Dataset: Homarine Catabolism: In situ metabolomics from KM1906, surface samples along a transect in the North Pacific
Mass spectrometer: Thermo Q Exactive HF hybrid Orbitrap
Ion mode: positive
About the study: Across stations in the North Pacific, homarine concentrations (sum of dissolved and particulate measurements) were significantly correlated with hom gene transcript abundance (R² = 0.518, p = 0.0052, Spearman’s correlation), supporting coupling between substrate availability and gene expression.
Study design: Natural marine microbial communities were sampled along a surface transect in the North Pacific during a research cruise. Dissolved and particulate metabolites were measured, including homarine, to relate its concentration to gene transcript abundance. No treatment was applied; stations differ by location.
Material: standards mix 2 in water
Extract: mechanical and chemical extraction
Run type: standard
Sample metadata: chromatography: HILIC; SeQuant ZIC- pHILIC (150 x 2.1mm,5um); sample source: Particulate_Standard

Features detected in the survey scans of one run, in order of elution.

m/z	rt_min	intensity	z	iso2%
229.199	7.16	3.7e4	-	-
357.115	7.17	6.5e4	-	-
189.113	7.17	5.1e4	-	-
271.275	7.17	4.6e4	-	-
108.056	7.17	4.3e4	-	-
151.097	7.17	4.2e4	-	-
367.208	7.19	8.4e4	-	-
358.202	7.19	6.8e4	-	-
207.018	7.19	4.7e4	-	-
217.107	7.21	8.5e4	-	-
233.112	7.21	5.4e4	-	-
120.081	7.21	4.4e4	-	-
195.122	7.21	4.0e4	-	-
179.628	7.22	6.1e4	-	-
199.181	7.22	5.6e4	-	-
368.098	7.22	5.3e4	-	-
204.123	7.22	4.7e4	-	-
139.988	7.22	4.4e4	-	-
89.060	7.22	3.5e4	-	-
89.072	7.24	6.7e4	-	-
261.121	7.24	6.2e4	-	-
294.952	7.24	4.2e4	-	-
160.023	7.24	3.4e4	-	-
64.017	7.24	3.2e4	-	-
112.087	7.24	2.9e4	-	-
329.280	7.25	6.7e4	-	-
369.135	7.25	6.6e4	-	-
115.948	7.25	4.3e4	-	-
158.081	7.25	3.1e4	-	-
178.385	7.27	6.5e4	-	-
251.985	7.27	6.1e4	-	-
241.004	7.27	5.3e4	-	-
166.050	7.27	4.4e4	-	-
227.176	7.27	3.7e4	-	-
104.108	7.27	3.6e4	-	-
161.096	7.28	8.2e4	-	-
148.958	7.28	6.6e4	-	-
193.002	7.28	6.4e4	-	-
103.087	7.28	4.6e4	-	-
212.165	7.28	4.2e4	-	-
208.170	7.30	4.1e4	-	-
160.994	7.30	3.1e4	-	-
119.992	7.31	1.5e5	-	-
66.035	7.31	5.5e4	-	-
136.994	7.31	5.2e4	-	-
273.127	7.31	3.6e4	-	-
104.969	7.33	4.8e4	-	-
78.034	7.33	4.1e4	-	-
135.102	7.33	2.9e4	-	-
216.095	7.34	5.6e4	-	-
228.232	7.34	5.2e4	-	-
90.917	7.34	5.2e4	-	-
278.995	7.34	5.2e4	-	-
419.316	7.34	4.9e4	-	-
77.039	7.34	3.6e4	-	-
106.053	7.34	3.3e4	-	-
237.058	7.36	8.8e4	-	-
217.089	7.36	7.0e4	-	-
179.131	7.36	7.0e4	-	-
73.077	7.36	5.9e4	-	-
178.880	7.36	4.8e4	-	-
87.056	7.36	4.0e4	-	-
100.040	7.36	3.9e4	-	-
122.043	7.37	1.2e5	-	-
163.981	7.37	1.1e5	-	-
141.037	7.37	7.2e4	-	-
106.948	7.37	3.0e4	-	-
279.068	7.39	1.5e5	-	-
95.050	7.39	8.3e4	-	-
100.937	7.40	8.3e4	-	-
380.131	7.42	1.5e5	-	-
250.129	7.42	6.8e4	-	-
170.027	7.42	6.7e4	-	-
184.002	7.42	6.7e4	-	-
358.201	7.42	5.2e4	-	-
190.050	7.42	5.2e4	-	-
139.137	7.42	5.1e4	-	-
147.080	7.42	5.0e4	-	-
185.096	7.43	1.2e5	-	-
181.064	7.43	9.7e4	-	-
203.034	7.43	7.5e4	-	-
95.050	7.43	5.8e4	-	-
243.101	7.43	5.2e4	-	-
83.015	7.43	4.4e4	-	-
301.050	7.43	4.0e4	-	-
342.064	7.43	3.8e4	-	-
306.101	7.45	1.7e5	-	-
89.108	7.45	5.9e4	-	-
122.547	7.45	4.6e4	-	-
357.099	7.45	4.1e4	-	-
227.268	7.46	9.9e4	-	-
243.026	7.46	4.2e4	-	-
94.546	7.48	1.7e5	-	-
199.181	7.48	5.6e4	-	-
109.102	7.48	4.4e4	-	-
105.034	7.48	3.8e4	-	-
246.057	7.48	3.7e4	-	-
60.058	7.49	9.1e4	-	-
227.212	7.49	5.3e4	-	-
142.123	7.49	3.8e4	-	-
